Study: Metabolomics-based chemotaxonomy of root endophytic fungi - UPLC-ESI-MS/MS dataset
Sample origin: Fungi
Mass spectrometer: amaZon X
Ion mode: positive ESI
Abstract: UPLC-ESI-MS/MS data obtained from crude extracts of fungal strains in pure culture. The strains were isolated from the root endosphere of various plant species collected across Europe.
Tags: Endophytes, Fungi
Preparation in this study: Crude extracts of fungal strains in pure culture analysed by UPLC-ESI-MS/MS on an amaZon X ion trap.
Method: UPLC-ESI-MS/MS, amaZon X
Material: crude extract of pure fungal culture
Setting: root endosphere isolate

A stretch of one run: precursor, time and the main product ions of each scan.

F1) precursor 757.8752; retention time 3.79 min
**strong (10-100%)** 487.894 485.951 469.902 411.892
**weak (0-10%)** 488.907 488.702 488.417 488.154 487.011 470.887 455.903 396.895 336.892

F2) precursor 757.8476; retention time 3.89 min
**strong (10-100%)** 738.490 547.858 546.494 546.243 501.653 499.022 493.084 490.836 487.889 486.991 469.887 439.803 411.664 396.711

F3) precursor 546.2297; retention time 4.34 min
**strong (10-100%)** 528.956 527.985 502.904 501.933
**weak (0-10%)** 528.133 502.123 500.959 484.922 483.959 457.849 444.887

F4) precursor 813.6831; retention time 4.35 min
**strong (10-100%)** 546.132 545.961 544.071 527.985 501.934
**weak (0-10%)** 546.359 545.120 502.093

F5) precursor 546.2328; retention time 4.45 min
**strong (10-100%)** 528.946 527.977 502.879 501.880
**weak (0-10%)** 530.164 529.859 500.928 484.997 483.910 355.125

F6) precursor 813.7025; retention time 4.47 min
**strong (10-100%)** 723.822 589.884 559.945 558.928 546.905 546.067 543.934 527.982 513.744 356.800
**weak (0-10%)** 796.930 768.252 558.022 544.870

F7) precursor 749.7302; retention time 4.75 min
**strong (10-100%)** 604.418 604.236 603.485 603.280 441.077
**weak (0-10%)** 732.334 705.242 704.373 605.385 442.096 441.209 424.267 263.209 251.022

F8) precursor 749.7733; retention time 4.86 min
**strong (10-100%)** 704.398 612.679 605.338 604.194 603.147 529.039 527.985 526.987 524.804 493.928 482.022 442.147 380.905 353.928

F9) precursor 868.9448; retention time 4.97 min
**strong (10-100%)** 724.486 723.566 723.387 722.394 708.442 707.441 706.401 399.166 398.237 398.096
**weak (0-10%)** 850.388 722.656 707.594 706.575

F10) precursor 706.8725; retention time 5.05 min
**strong (10-100%)** 561.296 560.293 399.136 398.127
**weak (0-10%)** 562.290 561.497 560.553 398.297 380.175

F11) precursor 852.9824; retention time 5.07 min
**strong (10-100%)** 708.364 707.441 706.617 706.412 398.126
**weak (0-10%)** 708.515 399.277 399.075

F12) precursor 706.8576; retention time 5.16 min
**strong (10-100%)** 561.228 560.257 398.142
**weak (0-10%)** 562.286 561.400 560.428 399.181 380.129

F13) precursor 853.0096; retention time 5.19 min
**strong (10-100%)** 706.344 589.974 588.967 587.976 586.952 585.991 585.026 584.029 583.021
**weak (0-10%)** 707.408 587.208 581.951 567.967 398.190

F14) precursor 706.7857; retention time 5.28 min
**strong (10-100%)** 562.272 561.300 560.272 398.138
**weak (0-10%)** 607.178 560.434 412.308 399.195 398.451 380.169

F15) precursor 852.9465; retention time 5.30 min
**strong (10-100%)** 823.439 823.184 707.386 706.622 706.385 603.982 602.990 602.084 599.955 584.947 571.938 557.891 399.044
**weak (0-10%)** 707.630

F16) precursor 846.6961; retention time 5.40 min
**strong (10-100%)** 673.342 584.001 582.971 582.015
**weak (0-10%)** 605.370 583.148 582.191 581.138 580.071 539.007 537.983 493.984 292.889

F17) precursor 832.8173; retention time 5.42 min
**strong (10-100%)** 815.173 814.183 790.104 788.921 788.087 607.508 583.968 582.988 581.951 570.004 569.018 567.999 551.007 525.998

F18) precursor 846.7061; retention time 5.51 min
**strong (10-100%)** 828.179 827.140 720.679 704.522 624.616 605.803 583.062 581.947 525.897 494.318 479.803 478.774 466.866 275.084

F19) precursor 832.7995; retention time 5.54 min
**strong (10-100%)** 816.336 814.302 803.961 784.710 775.263 767.118 692.054 576.772 570.057 567.992 542.522 534.304 518.803 459.078

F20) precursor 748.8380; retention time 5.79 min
**strong (10-100%)** 689.343 688.366 604.292 603.321 602.314
**weak (0-10%)** 690.377 605.291 602.583 398.144 381.296 380.051 366.184

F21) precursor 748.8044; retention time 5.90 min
**strong (10-100%)** 730.316 689.378 605.254 603.354 602.337 602.056 591.303 553.813 497.898 497.194 482.928 443.772 441.147 288.897

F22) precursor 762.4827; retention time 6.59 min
**strong (10-100%)** 744.199 543.955 526.927 525.938 513.301 510.949 495.923 494.883 493.928 482.853 473.886 455.885 454.876 412.890

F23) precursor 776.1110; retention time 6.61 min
**strong (10-100%)** 714.167 699.959 646.959 623.314 608.303 539.992 521.053 495.944 490.056 487.804 479.053 465.885 409.053 381.928

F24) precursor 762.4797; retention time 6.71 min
**strong (10-100%)** 744.194 727.365 719.090 702.335 699.398 685.119 668.178 662.462 611.116 533.214 515.022 507.973 491.022 484.116

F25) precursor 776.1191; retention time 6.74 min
**strong (10-100%)** 759.305 740.304 739.318 717.023 644.022 568.401 507.022 504.023 452.835 434.803 432.759 345.743 328.928 255.084

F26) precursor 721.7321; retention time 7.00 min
**strong (10-100%)** 704.365 703.349 483.077 413.052 395.195 377.118 271.034 239.003
**weak (0-10%)** 686.386 576.231 359.054 318.897 282.866 237.053

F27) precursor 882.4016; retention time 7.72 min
**strong (10-100%)** 466.092 437.960 436.957 423.090
**weak (0-10%)** 865.328 864.423 863.452 703.742 590.068 589.022 466.942 464.999 441.083 438.156

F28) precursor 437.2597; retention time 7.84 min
**strong (10-100%)** 410.053 391.959 390.144 303.992 302.968 294.834 290.928 277.022 267.053 263.115 260.959 230.007 192.771 183.053

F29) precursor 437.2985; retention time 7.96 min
**strong (10-100%)** 421.069 418.014 417.171 416.962 402.009 398.996 393.042 302.892 282.991 280.938 278.971 264.939 258.959 186.969

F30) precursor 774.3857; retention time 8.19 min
**strong (10-100%)** 756.655 756.242 755.369 730.369 566.929 542.112 456.895 421.804 371.054 318.238 317.843 316.169 313.103 294.114

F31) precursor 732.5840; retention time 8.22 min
**strong (10-100%)** 714.268 685.334 318.176 300.311 282.200
**weak (0-10%)** 651.300 548.118 529.678 522.944 478.991 474.929 334.215 304.022 264.178

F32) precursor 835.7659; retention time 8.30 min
**strong (10-100%)** 818.336 817.343 393.096
**weak (0-10%)** 819.380 816.288 800.318 783.366 771.365 536.082 511.009 394.107

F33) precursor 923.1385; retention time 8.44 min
**strong (10-100%)** 482.077 481.065 465.129 463.087
**weak (0-10%)** 906.232 905.515 903.588 903.228 886.264 480.093 479.101 466.125 464.079

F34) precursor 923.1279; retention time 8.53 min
**strong (10-100%)** 905.581 556.158 509.159 508.957 508.061 507.096 481.049 479.050 465.069 449.000 437.989 437.021 330.203 272.922

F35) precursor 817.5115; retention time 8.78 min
**strong (10-100%)** 800.696 800.385 799.350 782.335 781.471 781.086 755.363 653.220 535.980 487.053 374.908 370.928 281.999
**weak (0-10%)** 421.991

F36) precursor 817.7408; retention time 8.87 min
**strong (10-100%)** 801.316 800.358 800.117 799.390 784.191 783.236 782.356 781.348 713.303 635.189 538.173 536.218 512.082 291.980

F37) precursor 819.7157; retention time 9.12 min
**strong (10-100%)** 803.295 802.369 801.335 784.353 783.384 714.294 713.322 695.204 637.260 609.293 539.150 538.113 513.121 512.175

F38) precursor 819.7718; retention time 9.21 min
**strong (10-100%)** 803.381 802.480 802.276 801.336 800.385 784.239 783.372 737.226 736.321 540.055 539.148 538.162 513.155 512.133

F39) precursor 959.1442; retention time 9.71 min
**strong (10-100%)** 940.083 939.375 516.095 515.158 499.122 497.115 491.034 483.085 481.072 465.132
**weak (0-10%)** 940.411 532.068 500.137 455.037

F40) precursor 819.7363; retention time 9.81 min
**strong (10-100%)** 803.333 802.352 801.368 784.351 783.348 638.263 637.227 609.241 539.164 538.141 512.185
**weak (0-10%)** 785.318 737.262 323.050

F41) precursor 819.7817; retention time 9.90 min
**strong (10-100%)** 815.503 803.365 802.337 801.364 784.349 783.353 737.305 638.315 637.265 610.294 609.280 539.173 538.180 512.174

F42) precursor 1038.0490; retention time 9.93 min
**strong (10-100%)** 1020.561 1019.572 528.138 511.145 510.142
**weak (0-10%)** 1009.673 529.160 512.168 482.228 361.039

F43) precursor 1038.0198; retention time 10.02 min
**strong (10-100%)** 1020.635 1019.563 1018.348 1002.148 990.428 972.460 857.024 596.115 529.167 528.157 518.099 511.182 510.162 477.051

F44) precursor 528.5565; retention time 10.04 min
**strong (10-100%)** 512.207 511.121 510.101 492.124 482.107 419.148 402.054 335.099 273.026 272.055 256.012 255.022 253.976 227.980

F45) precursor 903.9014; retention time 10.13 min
**strong (10-100%)** 887.394 886.417 885.395 884.502 868.337 867.422 797.415 779.303 539.160 538.117 512.180 465.127 461.064 447.055

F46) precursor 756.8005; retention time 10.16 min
**strong (10-100%)** 740.572 739.481 738.574 737.474 722.579 720.454 712.215 300.164
**weak (0-10%)** 739.784 719.417 682.393 502.222 501.123 282.273

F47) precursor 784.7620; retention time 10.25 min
**strong (10-100%)** 768.492 767.354 766.637 766.014 748.393 722.384 713.397 704.474 529.194 528.189 504.155 441.116 301.165 291.897

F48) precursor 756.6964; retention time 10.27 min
**strong (10-100%)** 740.534 739.484 738.467 737.581 737.405 720.467 500.208 484.225 481.163 300.221
**weak (0-10%)** 684.710 545.124 439.144 401.959

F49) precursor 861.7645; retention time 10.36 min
**strong (10-100%)** 844.550 844.333 843.379 826.466 825.382 755.333 638.324 637.290 610.291 609.291 539.113 538.141 512.227 510.145

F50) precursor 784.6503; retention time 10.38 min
**strong (10-100%)** 767.466 766.401 765.362 747.179 724.272 711.149 696.127 658.084 602.116 529.154 512.188 466.010 465.118 463.903

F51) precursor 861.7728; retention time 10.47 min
**strong (10-100%)** 845.477 844.349 843.385 825.312 756.362 755.338 737.294 655.334 637.241 610.274 609.310 539.082 538.112 512.102

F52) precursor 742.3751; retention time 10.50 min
**strong (10-100%)** 725.719 725.430 724.497 723.684 723.465 722.508 706.576 706.404 704.435 466.053 300.095
**weak (0-10%)** 484.159 426.076 393.851

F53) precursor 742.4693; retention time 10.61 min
**strong (10-100%)** 725.502 724.541 723.579 722.530 707.564 706.498
**weak (0-10%)** 724.122

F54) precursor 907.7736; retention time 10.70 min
**strong (10-100%)** 891.553 890.456 889.499 888.557 888.341 479.126 468.120 467.108 466.119 465.099 464.097 463.076 451.070
**weak (0-10%)** 462.034

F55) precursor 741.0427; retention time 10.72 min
**strong (10-100%)** 724.499 723.507 722.567 705.554 704.558
**weak (0-10%)** 706.521 686.509 484.194 466.144 424.143

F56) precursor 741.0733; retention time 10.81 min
**strong (10-100%)** 724.499 723.518 722.526 721.561 704.540
**weak (0-10%)** 706.563 705.514 687.494 484.142 448.094 438.279 424.119 300.143

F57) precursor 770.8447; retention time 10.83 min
**strong (10-100%)** 754.460 753.549 752.499 751.547 751.174 736.532 735.472 734.461 496.194 417.081
**weak (0-10%)** 697.217 677.361 478.091 436.074

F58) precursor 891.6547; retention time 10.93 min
**strong (10-100%)** 465.067 450.071 449.103
**weak (0-10%)** 466.068

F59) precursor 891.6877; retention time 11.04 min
**strong (10-100%)** 872.336 467.081 465.081 450.096 449.047
**weak (0-10%)** 874.369 873.354 855.431 845.045 466.107 464.053 463.235 463.061 445.077

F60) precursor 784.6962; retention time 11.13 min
**strong (10-100%)** 775.516 766.533 765.397 752.544 703.207 678.303 670.334 543.240 528.022 513.116 501.168 463.110 453.021 451.073

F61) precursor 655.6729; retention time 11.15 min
**strong (10-100%)** 639.211 638.501 637.473 636.602 572.961 539.081 538.147 527.179 504.147 431.857 400.064 394.241 391.178 356.991

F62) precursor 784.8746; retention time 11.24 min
**strong (10-100%)** 768.458 767.638 767.347 766.430 749.028 748.741 739.491 731.275 701.288 657.178 568.303 529.317 477.053 322.959

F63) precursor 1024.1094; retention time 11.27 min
**strong (10-100%)** 1006.589 1005.652 955.615 917.580 836.511 835.526 834.546 817.487 816.525 808.465 727.319 566.221 513.168 512.140

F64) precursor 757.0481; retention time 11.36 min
**strong (10-100%)** 740.500 739.489 738.584 300.191
**weak (0-10%)** 282.124

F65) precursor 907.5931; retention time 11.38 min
**strong (10-100%)** 890.518 483.114 482.151 481.123 479.098 467.111 466.097 465.121 464.112 463.120 462.101 461.084 449.077 447.080

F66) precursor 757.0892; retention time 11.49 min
**strong (10-100%)** 740.502 739.537 738.530
**weak (0-10%)** 737.477 720.400 719.680 700.240 695.836 675.423 484.127 376.989 313.072 300.137 293.022

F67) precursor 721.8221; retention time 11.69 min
**strong (10-100%)** 703.466 702.478 314.142 313.112
**weak (0-10%)** 704.497 704.245 684.511 628.229 483.116 463.138 397.103 391.075

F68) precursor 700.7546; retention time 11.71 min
**strong (10-100%)** 683.591 682.611 664.634
**weak (0-10%)** 684.516 681.700 680.614 665.588 646.475 282.171

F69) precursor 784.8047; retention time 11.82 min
**strong (10-100%)** 767.488 766.569 766.336 765.541 749.351 748.495 739.378 722.514 721.290 704.121 600.241 502.171 467.067 342.995

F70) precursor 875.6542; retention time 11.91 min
**strong (10-100%)** 857.405 856.379 794.248 467.098 451.082 450.101 449.096 448.080 447.052 435.040
**weak (0-10%)** 840.521 837.031 828.470 468.082

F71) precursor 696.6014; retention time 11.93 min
**strong (10-100%)** 679.335 678.351 661.329 660.392 283.968
**weak (0-10%)** 662.288

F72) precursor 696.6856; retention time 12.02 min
**strong (10-100%)** 680.490 679.360 678.344 677.334 661.309 660.346 283.910
**weak (0-10%)** 662.303 659.344 377.136 284.919

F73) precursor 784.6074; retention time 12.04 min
**strong (10-100%)** 767.521 766.350 764.463 756.428 740.615 739.569 739.344 722.344 721.203 672.275 657.335 604.087 481.339 260.772

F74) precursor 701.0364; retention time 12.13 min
**strong (10-100%)** 684.607 683.605 682.615 664.587
**weak (0-10%)** 681.757 666.433 665.629 646.616 282.244

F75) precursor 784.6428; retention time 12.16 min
**strong (10-100%)** 782.496 766.591 766.300 765.527 765.295 756.642 749.665 749.085 730.785 703.215 701.241 699.357 585.330 396.918

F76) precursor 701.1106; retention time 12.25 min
**strong (10-100%)** 684.619 683.577 682.610 664.602
**weak (0-10%)** 681.601 665.658 654.564 646.555 282.090

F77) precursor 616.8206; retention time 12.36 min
**strong (10-100%)** 599.458 598.365 360.140 302.121 301.073
**weak (0-10%)** 600.574 598.528 597.217 515.084 361.157 318.156 317.007 291.834 282.117

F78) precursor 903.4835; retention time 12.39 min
**strong (10-100%)** 901.699 886.432 885.503 884.415 883.519 857.577 842.437 824.564 785.579 697.412 621.441 571.180 463.086 325.039

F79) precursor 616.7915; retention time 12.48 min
**strong (10-100%)** 599.420 599.203 598.468 554.410 553.353 405.147 360.131 319.132 318.170 302.153 301.082 270.147 265.159
**weak (0-10%)** 503.053

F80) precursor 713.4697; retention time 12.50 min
**strong (10-100%)** 697.210 696.391 695.310 694.624 669.309 491.120 465.076 434.035 431.078 395.071 300.174 288.953 285.098 271.140

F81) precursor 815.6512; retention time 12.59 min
**strong (10-100%)** 813.816 797.506 796.805 796.292 761.772 734.067 698.432 635.804 633.253 443.034 433.161 419.155 338.991 271.866

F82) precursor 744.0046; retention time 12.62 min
**strong (10-100%)** 727.331 726.357 725.296 724.530 663.451 603.408 602.515 601.406 286.914
**weak (0-10%)** 726.624 486.184 479.077 462.051 395.209

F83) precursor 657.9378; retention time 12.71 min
**strong (10-100%)** 640.494 639.605 621.495 381.094
**weak (0-10%)** 641.278 638.471 580.939 579.968 579.193 461.057 409.169 381.256 339.218 300.059

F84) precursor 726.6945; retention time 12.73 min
**strong (10-100%)** 710.337 709.551 709.333 708.496 707.603 707.311 690.423 672.513 602.421 490.149 470.101 429.038 300.137 265.016

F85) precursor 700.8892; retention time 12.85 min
**strong (10-100%)** 683.591 682.617 664.600
**weak (0-10%)** 684.576 665.543 646.572

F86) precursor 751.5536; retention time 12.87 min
**strong (10-100%)** 749.494 711.377 710.308 709.318 618.294 466.191 341.122
**weak (0-10%)** 733.590 732.520 705.286 483.165 438.995 393.060 342.141

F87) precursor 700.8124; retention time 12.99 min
**strong (10-100%)** 683.596 682.594 664.583
**weak (0-10%)** 684.598 665.593 647.583 282.278

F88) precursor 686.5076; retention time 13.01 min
**strong (10-100%)** 669.550 668.562 667.494 666.563 639.513 638.519
**weak (0-10%)** 670.616 666.758 640.550 558.408 544.488 543.375 420.089 386.153

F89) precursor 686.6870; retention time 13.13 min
**strong (10-100%)** 670.674 670.274 669.588 668.506 667.617 667.366 640.612 639.482 638.520 599.241 597.209 573.147 455.746
**weak (0-10%)** 387.023

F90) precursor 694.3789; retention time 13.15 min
**strong (10-100%)** 692.425 677.300 676.453 675.381 613.337 525.185 483.209 456.221 425.045 420.159 389.084 309.149 284.888 284.019

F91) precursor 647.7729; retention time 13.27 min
**strong (10-100%)** 630.379 613.271 592.414 591.299 567.092 566.141 565.152 535.167 442.007 441.046 386.125 384.994 328.897 290.859
